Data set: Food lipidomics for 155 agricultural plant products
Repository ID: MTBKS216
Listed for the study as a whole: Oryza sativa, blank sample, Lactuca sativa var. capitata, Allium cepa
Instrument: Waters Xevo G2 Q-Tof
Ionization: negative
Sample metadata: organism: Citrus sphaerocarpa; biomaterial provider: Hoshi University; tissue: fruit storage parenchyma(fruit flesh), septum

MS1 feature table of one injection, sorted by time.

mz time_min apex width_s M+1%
162.894 10.93 1.2e2 6 -
696.475 10.94 2.6e2 4 -
697.469 10.95 4.3e2 2 -
324.715 10.95 1.8e2 3 -
485.277 10.96 2.0e2 3 -
221.845 10.96 1.9e2 2 -
138.018 10.96 1.3e2 2 -
142.885 10.96 2.8e2 2 -
197.812 10.96 1.1e2 3 -
695.466 10.97 4.9e2 6 -
146.877 10.97 1.4e2 2 -
106.039 10.97 3.2e2 1 -
219.845 10.97 1.8e2 1 -
201.958 10.98 1.3e2 2 -
699.493 10.98 1.4e2 3 -
167.879 10.98 1.3e2 2 -
324.710 10.98 2.5e2 2 -
101.939 10.98 1.4e2 2 -
669.436 10.99 2.0e2 2 -
124.049 10.99 1.7e2 2 -
133.014 11.00 2.1e2 4 -
286.756 11.00 1.7e2 1 -
142.881 11.01 2.9e2 5 -
107.026 11.01 1.5e2 2 -
322.715 11.01 4.3e2 4 -
134.036 11.02 1.9e2 2 -
127.054 11.02 1.1e2 2 -
144.885 11.02 2.7e2 2 -
231.927 11.02 1.4e2 3 -
669.451 11.03 3.2e2 4 -
318.716 11.03 2.1e2 4 -
322.708 11.03 3.3e2 2 -
137.037 11.04 1.5e2 3 -
134.897 11.05 2.7e2 2 -
734.457 11.05 1.5e2 2 -
112.999 11.05 1.3e2 3 -
135.059 11.05 1.3e2 2 -
125.033 11.05 1.2e2 6 -
144.882 11.06 2.8e2 4 -
693.443 11.06 2.0e2 4 -
